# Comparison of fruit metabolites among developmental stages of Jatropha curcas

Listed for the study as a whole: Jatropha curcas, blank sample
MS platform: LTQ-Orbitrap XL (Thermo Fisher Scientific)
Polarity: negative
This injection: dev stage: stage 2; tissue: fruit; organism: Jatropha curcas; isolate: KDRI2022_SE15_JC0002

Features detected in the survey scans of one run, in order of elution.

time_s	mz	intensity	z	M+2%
128	164.950	2.0e5	-	-
139	386.075	1.2e5	-	-
144	281.957	1.3e5	-	-
151	265.970	1.0e5	-	-
212	140.986	1.2e5	-	-
229	268.961	1.2e5	-	-
247	208.063	1.5e5	-	-
256	444.089	1.3e5	-	-
276	266.964	7.6e5	-	-
279	636.045	1.7e5	-	-
279	638.041	1.4e5	-	-
281	332.942	8.3e5	-	-
281	334.939	6.2e5	1	17
281	322.940	1.7e5	-	-
281	148.949	1.6e5	-	-
281	765.185	1.3e5	1	-
283	562.898	2.5e5	1	41
283	560.900	2.1e5	-	-
283	262.930	1.9e5	1	63
283	450.916	1.7e5	-	-
283	246.959	1.5e5	-	-
283	360.939	1.1e5	-	-
284	446.922	5.7e5	1	100
284	690.042	3.1e5	1	37
284	289.948	1.2e5	-	-
286	804.022	1.3e5	1	47
288	102.989	1.6e5	-	-
289	502.924	2.2e5	-	-
289	676.878	1.5e5	1	-
291	390.934	4.3e5	-	-
291	601.901	2.3e5	-	-
291	732.377	2.1e5	-	-
291	700.884	2.0e5	-	-
291	887.851	1.7e5	2	-
291	789.867	1.7e5	1	32
291	760.373	1.5e5	2	-
291	660.890	1.3e5	-	-
291	603.899	1.2e5	2	-
291	358.944	1.1e5	-	-
291	487.422	1.1e5	-	-
291	961.837	1.1e5	-	-
292	275.957	6.2e5	-	-
292	617.897	4.4e5	-	-
292	788.369	2.8e5	2	-
292	729.380	2.6e5	-	-
292	675.887	2.2e5	-	-
292	774.870	1.7e5	-	-
292	818.861	1.2e5	2	-
292	817.363	1.1e5	2	-
292	882.520	1.0e5	3	-
292	847.856	1.0e5	-	-
292	730.546	9.7e4	-	-
294	558.909	7.8e5	2	-
294	844.859	4.4e5	2	-
294	558.409	2.9e5	-	-
294	672.390	2.8e5	-	-
294	716.881	2.2e5	2	-
294	846.358	2.2e5	-	-
294	560.407	1.9e5	-	-
294	832.360	1.8e5	-	-
294	531.413	1.8e5	2	-
294	476.918	1.7e5	-	-
294	1072.820	1.6e5	-	-
294	600.901	1.6e5	2	-
294	772.372	1.5e5	-	-
294	546.410	1.4e5	2	-
294	945.341	1.4e5	2	-
294	842.859	1.4e5	-	-
294	989.833	1.3e5	-	-
294	587.404	1.3e5	-	-
294	530.414	1.2e5	-	-
294	921.846	1.2e5	-	-
294	835.526	1.1e5	3	-
294	540.899	1.1e5	-	-
294	1045.825	9.8e4	2	-
296	615.899	8.6e5	2	-
296	729.880	7.2e5	2	-
296	830.362	2.8e5	2	-
296	615.399	2.8e5	-	-
296	544.911	2.7e5	2	-
296	786.869	2.7e5	2	-
296	244.964	2.5e5	1	-
296	544.412	2.2e5	-	-
296	701.885	2.2e5	2	-
296	759.874	1.8e5	-	-
296	272.953	1.5e5	-	-
296	1074.151	1.3e5	-	-
296	1187.798	1.2e5	-	-
296	846.192	1.2e5	-	-
296	486.921	1.2e5	-	-
296	487.920	1.2e5	2	-
296	1075.817	1.2e5	-	-
296	886.852	1.1e5	-	-
296	960.173	1.1e5	1	-
296	703.383	1.0e5	-	-
297	588.901	9.4e5	1	25
297	958.839	3.7e5	2	-
297	276.953	3.6e5	-	-
297	501.419	3.5e5	-	-
297	602.401	3.2e5	2	-
